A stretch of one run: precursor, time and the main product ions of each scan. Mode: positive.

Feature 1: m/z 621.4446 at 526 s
{621.449, 100}  {619.449, 46}  {618.456, 37}  {211.097, 34}  {362.237, 26}  {335.188, 26}  {358.241, 16}  {320.183, 16}  {149.100, 15}  {352.192, 14}  {215.061, 14}  {164.925, 13}  {167.099, 13}  {335.163, 13}  {217.119, 13}  {223.099, 13}  {147.077, 12}  {305.138, 12}  {361.254, 12}  {588.417, 12}  {299.270, 12}  {542.764, 11}  {618.421, 11}  {215.169, 11}  {340.351, 11}  {453.090, 11}  {283.054, 10}  {363.224, 10}

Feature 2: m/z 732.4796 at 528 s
{698.487, 100}  {698.988, 64}  {699.481, 40}  {226.951, 29}  {729.535, 18}  {730.542, 18}  {699.991, 15}  {715.829, 9}  {597.063, 9}  {689.904, 9}  {622.417, 8}  {699.610, 8}  {362.980, 8}  {699.200, 8}  {294.937, 8}  {699.312, 8}  {699.758, 8}  {707.897, 8}  {437.220, 7}  {564.869, 7}  {295.143, 7}  {689.329, 7}  {259.131, 7}  {473.924, 7}  {265.965, 7}  {476.325, 7}  {562.857, 7}  {276.204, 7}

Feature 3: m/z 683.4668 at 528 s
{683.468, 100}  {401.231, 30}  {681.516, 27}  {173.157, 16}  {430.902, 12}  {660.956, 12}  {680.501, 11}  {680.576, 10}  {158.964, 10}  {269.168, 10}  {681.456, 9}  {679.518, 9}  {680.745, 9}  {658.158, 9}  {433.428, 8}  {658.780, 8}  {118.973, 8}  {67.966, 8}  {268.122, 8}  {277.144, 8}  {226.953, 7}  {301.227, 7}  {301.718, 7}  {170.115, 7}  {265.956, 7}  {362.933, 7}  {348.289, 7}  {639.408, 7}

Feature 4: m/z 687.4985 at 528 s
{684.465, 100}  {685.433, 94}  {685.499, 83}  {687.507, 71}  {683.968, 47}  {402.234, 37}  {685.553, 37}  {226.949, 32}  {347.282, 29}  {661.443, 26}  {667.122, 25}  {173.156, 24}  {271.919, 24}  {401.229, 24}  {369.263, 21}  {403.239, 21}  {491.940, 21}  {683.469, 20}  {243.175, 19}  {272.193, 19}  {185.136, 19}  {62.954, 18}  {312.239, 18}  {417.807, 17}  {188.170, 17}  {684.059, 17}  {362.921, 17}  {393.221, 16}

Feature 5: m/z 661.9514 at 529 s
{661.952, 100}  {659.477, 63}  {658.461, 37}  {226.953, 30}  {403.257, 29}  {658.812, 29}  {375.218, 26}  {353.227, 21}  {638.795, 21}  {659.804, 21}  {444.375, 20}  {517.377, 20}  {265.962, 19}  {285.229, 19}  {326.297, 19}  {639.404, 19}  {237.116, 19}  {402.241, 19}  {564.377, 19}  {659.174, 19}  {351.100, 18}  {573.903, 18}  {596.412, 18}  {223.952, 17}  {251.115, 17}  {269.217, 17}  {277.150, 17}  {404.252, 17}

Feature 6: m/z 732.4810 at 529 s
{698.485, 100}  {698.984, 76}  {226.949, 30}  {699.982, 28}  {699.488, 28}  {730.532, 10}  {732.471, 10}  {430.904, 10}  {729.528, 8}  {265.961, 7}  {450.297, 7}  {680.467, 7}  {701.001, 7}  {706.866, 7}  {730.184, 6}  {700.070, 6}  {151.071, 6}  {448.290, 6}  {635.046, 6}  {661.434, 6}  {700.715, 6}  {592.388, 6}  {304.164, 6}  {362.931, 6}  {512.818, 6}  {696.127, 6}  {703.122, 6}  {333.952, 5}

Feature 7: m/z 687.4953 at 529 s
{685.435, 100}  {683.961, 52}  {684.464, 43}  {226.950, 43}  {214.157, 41}  {685.489, 40}  {666.787, 32}  {173.179, 28}  {684.971, 27}  {403.253, 24}  {683.474, 23}  {271.908, 21}  {401.226, 20}  {402.232, 20}  {403.222, 19}  {265.970, 19}  {552.129, 18}  {431.274, 18}  {619.462, 17}  {204.920, 17}  {388.292, 17}  {226.088, 16}  {173.153, 16}  {621.442, 15}  {115.115, 15}  {683.801, 15}  {548.463, 15}  {577.538, 14}

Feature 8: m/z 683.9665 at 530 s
{683.966, 100}  {401.228, 97}  {402.224, 47}  {403.233, 46}  {367.140, 45}  {631.431, 43}  {314.964, 41}  {680.514, 36}  {644.542, 32}  {596.436, 30}  {681.479, 30}  {164.925, 29}  {681.957, 29}  {407.291, 28}  {647.453, 28}  {376.213, 28}  {630.739, 28}  {660.464, 28}  {193.133, 27}  {271.112, 27}  {553.864, 27}  {661.441, 27}  {663.130, 27}  {372.224, 26}  {427.335, 26}  {432.294, 26}  {231.193, 26}  {261.141, 25}

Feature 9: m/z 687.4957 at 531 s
{685.439, 100}  {684.464, 77}  {685.504, 54}  {687.491, 40}  {226.947, 38}  {683.975, 37}  {214.161, 34}  {173.156, 28}  {164.931, 22}  {349.209, 22}  {405.258, 22}  {265.957, 22}  {115.115, 21}  {402.238, 21}  {661.446, 21}  {185.135, 20}  {403.238, 19}  {343.178, 18}  {284.192, 18}  {372.236, 18}  {619.454, 17}  {664.349, 17}  {667.125, 17}  {433.945, 16}  {129.990, 16}  {319.191, 16}  {433.241, 16}  {618.939, 16}

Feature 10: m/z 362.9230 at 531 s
{226.951, 100}  {158.964, 68}  {67.897, 31}  {176.978, 30}  {158.853, 27}  {361.270, 25}  {360.223, 25}  {294.187, 24}  {350.202, 23}  {216.180, 23}  {265.157, 23}  {129.987, 22}  {345.175, 22}  {175.998, 22}  {304.050, 22}  {90.978, 21}  {361.144, 21}  {149.920, 20}  {131.029, 20}  {309.084, 19}  {346.162, 19}  {62.911, 17}  {275.121, 17}  {347.298, 17}  {243.091, 17}  {229.057, 16}  {268.235, 16}  {361.239, 16}

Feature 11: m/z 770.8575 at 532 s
{226.950, 100}  {158.964, 86}  {485.290, 42}  {362.924, 42}  {768.578, 36}  {430.919, 35}  {767.540, 34}  {486.279, 30}  {699.464, 29}  {129.986, 28}  {525.339, 26}  {294.136, 20}  {660.944, 20}  {767.595, 19}  {317.169, 17}  {228.994, 17}  {221.823, 17}  {210.107, 17}  {488.301, 17}  {261.136, 16}  {699.819, 16}  {130.975, 16}  {199.845, 16}  {207.108, 16}  {579.373, 16}  {167.006, 15}  {446.254, 15}  {124.084, 15}

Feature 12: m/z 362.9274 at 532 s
{158.966, 100}  {243.105, 85}  {361.178, 67}  {226.951, 66}  {105.033, 61}  {360.238, 56}  {221.107, 54}  {271.131, 48}  {154.057, 45}  {361.253, 45}  {251.133, 43}  {273.833, 42}  {268.766, 40}  {189.122, 38}  {317.166, 38}  {309.108, 37}  {301.189, 36}  {305.216, 32}  {309.210, 29}  {360.351, 27}

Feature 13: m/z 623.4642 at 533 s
{211.095, 100}  {623.465, 50}  {395.375, 21}  {341.197, 17}  {311.288, 15}  {396.368, 13}  {281.137, 13}  {341.242, 12}  {147.118, 12}  {397.403, 12}  {621.453, 11}  {103.094, 11}  {275.283, 11}  {267.263, 10}  {197.972, 10}  {215.032, 9}  {226.949, 9}  {303.308, 9}  {157.104, 9}  {177.049, 9}  {488.352, 9}  {216.920, 9}  {468.361, 9}  {533.314, 9}  {121.099, 9}  {161.131, 9}  {198.142, 9}  {257.083, 9}

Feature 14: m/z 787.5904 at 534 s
{787.585, 100}  {226.949, 34}  {785.562, 32}  {158.963, 18}  {265.961, 17}  {501.301, 15}  {671.468, 12}  {752.571, 12}  {532.414, 12}  {310.228, 11}  {179.111, 11}  {698.485, 11}  {783.751, 11}  {784.629, 11}  {754.549, 11}  {257.245, 11}  {345.252, 11}  {765.208, 11}  {162.140, 10}  {197.981, 10}  {309.039, 10}  {725.592, 10}  {200.965, 10}  {353.226, 10}  {216.916, 10}  {243.945, 10}  {257.080, 10}  {501.272, 10}

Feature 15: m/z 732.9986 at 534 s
{698.486, 100}  {698.986, 81}  {699.496, 40}  {645.441, 39}  {226.951, 27}  {730.547, 15}  {729.528, 12}  {362.915, 12}  {730.521, 12}  {731.488, 11}  {731.450, 11}  {446.885, 10}  {265.957, 10}  {643.679, 10}  {699.326, 10}  {710.974, 9}  {362.939, 9}  {430.914, 9}  {646.452, 9}  {698.406, 9}  {647.448, 9}  {301.220, 8}  {236.994, 8}  {711.430, 8}  {640.726, 8}  {699.262, 8}  {699.999, 8}  {262.174, 8}

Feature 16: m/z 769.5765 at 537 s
{226.954, 100}  {769.582, 70}  {362.930, 55}  {430.916, 54}  {767.568, 38}  {498.900, 26}  {485.287, 17}  {158.959, 16}  {401.945, 15}  {699.501, 14}  {294.944, 13}  {726.200, 13}  {767.505, 13}  {415.354, 12}  {472.887, 12}  {756.999, 12}  {531.009, 12}  {482.252, 12}  {91.984, 11}  {443.326, 11}  {513.311, 11}  {606.631, 11}  {227.953, 11}  {669.446, 11}  {766.551, 11}  {131.085, 11}  {701.461, 11}  {300.701, 10}

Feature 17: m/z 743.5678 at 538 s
{743.559, 100}  {741.527, 37}  {129.987, 26}  {485.286, 24}  {226.950, 19}  {265.960, 17}  {187.111, 16}  {657.445, 13}  {226.982, 13}  {123.965, 13}  {725.492, 12}  {486.289, 12}  {587.471, 12}  {299.688, 12}  {313.291, 11}  {487.304, 11}  {604.023, 11}  {124.941, 10}  {145.071, 10}  {650.134, 10}  {710.584, 10}  {439.332, 10}  {462.248, 10}  {676.487, 10}  {678.444, 10}  {199.000, 10}  {187.075, 9}  {400.220, 9}

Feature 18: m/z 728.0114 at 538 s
{728.012, 100}  {726.503, 73}  {262.252, 30}  {725.177, 23}  {233.076, 23}  {725.517, 20}  {265.958, 18}  {546.528, 18}  {430.924, 18}  {685.416, 18}  {724.840, 16}  {724.589, 16}  {724.549, 16}  {660.543, 14}  {516.514, 14}  {226.946, 14}  {686.453, 14}  {698.419, 14}  {593.441, 13}  {659.501, 13}  {687.452, 13}  {114.005, 12}  {526.285, 12}  {652.052, 12}  {726.432, 12}  {319.185, 12}  {661.425, 12}  {265.984, 12}

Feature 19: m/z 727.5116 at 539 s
{727.506, 100}  {262.252, 21}  {226.960, 19}  {725.177, 16}  {725.503, 16}  {724.576, 12}  {724.533, 12}  {724.839, 12}  {685.422, 12}  {657.430, 12}  {265.962, 11}  {129.986, 10}  {686.441, 10}  {708.621, 10}  {473.299, 9}  {723.532, 9}  {698.477, 8}  {643.750, 8}  {546.514, 8}  {725.590, 8}  {207.132, 8}  {263.249, 7}  {724.064, 7}  {661.471, 7}  {630.170, 7}  {724.551, 7}  {680.504, 7}  {207.189, 7}

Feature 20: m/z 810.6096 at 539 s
{810.608, 100}  {226.951, 49}  {265.966, 31}  {197.982, 24}  {469.934, 22}  {808.632, 21}  {129.988, 18}  {808.569, 17}  {333.956, 16}  {789.200, 16}  {234.068, 16}  {211.091, 15}  {393.264, 15}  {334.949, 15}  {185.068, 14}  {500.342, 14}  {169.090, 14}  {291.167, 14}  {429.237, 14}  {487.311, 13}  {158.960, 13}  {394.922, 13}  {260.881, 13}  {266.961, 13}  {553.325, 13}  {177.018, 12}  {704.590, 12}  {227.975, 12}

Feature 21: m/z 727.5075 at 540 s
{727.509, 100}  {724.837, 6}  {725.547, 5}  {725.506, 5}  {725.167, 4}  {686.435, 4}  {262.255, 3}  {662.461, 3}  {129.987, 3}  {226.952, 3}  {685.431, 3}  {265.961, 3}  {158.966, 3}  {417.222, 3}  {690.484, 3}  {723.552, 2}  {419.239, 2}  {658.528, 2}  {447.902, 2}  {485.281, 2}  {573.457, 2}  {659.466, 2}  {724.436, 2}  {546.530, 2}  {661.477, 2}  {447.281, 2}  {725.829, 2}  {434.887, 2}

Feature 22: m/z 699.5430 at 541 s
{699.534, 100}  {158.962, 53}  {226.954, 47}  {697.510, 21}  {377.225, 17}  {362.925, 16}  {417.233, 15}  {140.941, 11}  {429.261, 11}  {697.465, 11}  {303.174, 10}  {133.840, 10}  {391.905, 10}  {501.338, 10}  {571.695, 10}  {265.962, 9}  {515.375, 9}  {217.074, 9}  {147.850, 9}  {173.155, 9}  {337.095, 9}  {551.359, 9}  {666.550, 9}  {209.114, 9}  {267.065, 9}  {285.125, 9}  {298.920, 9}  {323.169, 9}

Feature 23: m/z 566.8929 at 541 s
{226.954, 100}  {563.425, 50}  {158.963, 29}  {362.931, 24}  {564.432, 22}  {294.928, 16}  {525.331, 16}  {155.081, 12}  {413.955, 12}  {158.992, 11}  {330.010, 11}  {458.175, 11}  {430.016, 10}  {129.991, 10}  {411.380, 10}  {523.178, 10}  {63.910, 10}  {228.966, 10}  {564.874, 10}  {319.138, 9}  {393.185, 9}  {156.991, 9}  {199.005, 9}  {303.316, 9}  {159.970, 9}  {499.315, 9}  {527.357, 9}  {109.103, 8}

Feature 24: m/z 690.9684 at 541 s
{690.973, 100}  {226.950, 48}  {688.956, 32}  {687.822, 30}  {687.532, 29}  {216.922, 28}  {265.969, 28}  {688.146, 28}  {265.148, 25}  {688.462, 25}  {686.968, 23}  {687.483, 22}  {668.122, 19}  {666.796, 18}  {329.270, 18}  {243.014, 17}  {323.304, 17}  {362.918, 16}  {216.952, 16}  {613.200, 16}  {285.995, 16}  {605.313, 16}  {683.448, 15}  {158.965, 15}  {511.042, 15}  {656.434, 15}  {667.793, 15}  {687.000, 15}

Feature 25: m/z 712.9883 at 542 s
{712.997, 100}  {265.957, 30}  {710.469, 18}  {647.455, 17}  {401.940, 15}  {643.495, 15}  {711.484, 15}  {226.953, 14}  {216.920, 14}  {647.497, 14}  {197.011, 13}  {132.994, 13}  {87.864, 13}  {214.150, 13}  {531.099, 13}  {341.256, 13}  {343.209, 12}  {185.135, 12}  {403.248, 12}  {447.862, 11}  {687.801, 11}  {515.827, 11}  {678.835, 11}  {129.993, 11}  {381.295, 11}  {429.257, 10}  {161.134, 10}  {387.266, 10}

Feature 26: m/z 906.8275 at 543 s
{362.931, 100}  {226.952, 86}  {430.912, 74}  {566.888, 53}  {904.651, 48}  {903.641, 36}  {903.121, 31}  {498.906, 31}  {158.963, 30}  {461.313, 26}  {634.864, 26}  {902.630, 22}  {364.926, 22}  {838.827, 21}  {357.199, 21}  {294.941, 20}  {702.869, 20}  {189.213, 19}  {448.375, 18}  {770.853, 18}  {265.960, 18}  {334.137, 18}  {772.862, 18}  {191.034, 17}  {372.985, 17}  {447.933, 17}  {369.017, 17}  {174.942, 16}

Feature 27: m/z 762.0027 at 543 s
{727.510, 100}  {728.010, 95}  {728.516, 48}  {759.555, 32}  {729.012, 28}  {758.581, 24}  {226.954, 20}  {726.998, 17}  {760.053, 16}  {430.906, 13}  {538.336, 12}  {435.277, 11}  {591.876, 11}  {662.824, 11}  {640.113, 11}  {58.014, 11}  {177.134, 11}  {539.361, 11}  {217.087, 10}  {720.396, 10}  {420.173, 10}  {536.442, 10}  {596.374, 10}  {758.532, 10}  {705.488, 10}  {729.513, 10}  {759.673, 10}  {243.948, 10}

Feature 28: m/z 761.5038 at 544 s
{727.510, 100}  {728.010, 47}  {728.516, 46}  {758.569, 29}  {729.010, 25}  {729.517, 22}  {759.503, 20}  {265.964, 19}  {430.922, 18}  {759.565, 16}  {401.942, 15}  {226.952, 11}  {757.570, 11}  {639.817, 9}  {488.045, 9}  {730.207, 9}  {727.888, 9}  {158.969, 9}  {200.952, 8}  {423.056, 8}  {704.226, 8}  {740.479, 8}  {147.008, 8}  {502.301, 8}  {657.501, 8}  {372.970, 8}  {456.373, 8}  {736.826, 8}

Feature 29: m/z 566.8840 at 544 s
{226.952, 100}  {158.966, 24}  {362.928, 22}  {563.435, 12}  {294.937, 10}  {363.932, 10}  {215.243, 8}  {287.278, 7}  {282.271, 7}  {177.126, 6}  {227.955, 6}  {228.967, 6}  {97.064, 6}  {173.129, 6}  {198.981, 6}  {146.982, 6}  {265.958, 6}  {430.911, 6}  {519.302, 6}  {479.330, 6}  {160.968, 6}  {65.974, 5}  {499.409, 5}  {158.991, 5}  {204.986, 5}  {525.347, 5}  {197.979, 5}  {239.967, 5}

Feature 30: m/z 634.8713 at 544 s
{226.953, 100}  {158.964, 33}  {362.924, 28}  {430.919, 16}  {631.486, 14}  {631.545, 12}  {609.409, 12}  {143.019, 10}  {609.750, 10}  {295.147, 10}  {632.504, 9}  {352.335, 8}  {380.197, 8}  {247.117, 8}  {200.853, 8}  {287.288, 8}  {498.889, 8}  {632.946, 8}  {299.113, 8}  {387.255, 8}  {632.443, 8}  {203.049, 7}  {90.979, 7}  {446.290, 7}  {294.939, 7}  {632.745, 7}  {348.237, 7}  {610.432, 7}

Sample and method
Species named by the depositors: Homo sapiens
Mass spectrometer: maXis
Study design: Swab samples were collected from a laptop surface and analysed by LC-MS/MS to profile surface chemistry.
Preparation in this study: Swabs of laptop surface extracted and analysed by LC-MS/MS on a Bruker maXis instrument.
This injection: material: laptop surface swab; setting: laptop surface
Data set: laptop v3
Tags: Laptop
